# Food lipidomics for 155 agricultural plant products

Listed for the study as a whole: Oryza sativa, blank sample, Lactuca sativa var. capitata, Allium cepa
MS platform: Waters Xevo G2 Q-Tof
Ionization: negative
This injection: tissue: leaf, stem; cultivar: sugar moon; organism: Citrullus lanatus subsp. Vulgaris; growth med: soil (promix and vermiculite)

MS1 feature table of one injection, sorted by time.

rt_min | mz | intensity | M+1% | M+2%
14.35 | 255.8242 | 4.3e2 | - | -
14.36 | 180.8394 | 6.5e2 | - | -
14.37 | 223.8359 | 4.0e2 | - | -
14.37 | 320.7145 | 3.8e2 | - | -
14.37 | 137.0079 | 2.0e2 | - | -
14.38 | 341.9189 | 2.7e2 | - | -
14.38 | 162.8363 | 2.3e2 | - | -
14.38 | 160.8419 | 5.8e2 | - | -
14.38 | 276.7417 | 2.3e2 | - | -
14.38 | 187.8586 | 3.4e2 | - | -
14.38 | 206.9754 | 2.9e2 | - | -
14.38 | 257.8228 | 2.6e2 | - | -
14.39 | 195.8107 | 5.5e2 | - | -
14.39 | 101.9345 | 3.0e2 | - | -
14.39 | 178.9765 | 3.1e2 | - | -
14.39 | 168.8872 | 2.5e2 | - | -
14.40 | 148.0483 | 2.0e2 | - | -
14.40 | 206.9719 | 3.7e2 | - | -
14.40 | 137.0105 | 2.4e2 | - | -
14.40 | 141.8682 | 2.1e2 | - | -
14.41 | 162.8385 | 3.9e2 | - | -
14.41 | 322.7109 | 4.4e2 | - | -
14.41 | 205.8379 | 2.7e2 | - | -
14.41 | 130.0409 | 2.0e2 | - | -
14.42 | 199.8072 | 3.9e2 | - | -
14.42 | 197.8070 | 5.3e2 | - | -
14.43 | 243.9019 | 3.5e2 | - | -
14.43 | 142.8785 | 2.4e2 | - | -
14.43 | 257.8175 | 2.2e2 | - | -
14.43 | 297.8671 | 2.4e2 | - | -
14.44 | 263.8953 | 2.8e2 | - | -
14.44 | 324.7226 | 2.3e2 | - | -
14.44 | 206.9742 | 2.8e2 | - | -
14.45 | 243.8979 | 4.1e2 | - | -
14.45 | 141.8655 | 2.1e2 | - | -
14.46 | 197.8089 | 6.1e2 | - | -
14.46 | 245.8921 | 2.6e2 | - | -
14.46 | 132.8640 | 4.9e2 | - | -
14.46 | 144.8795 | 4.4e2 | - | -
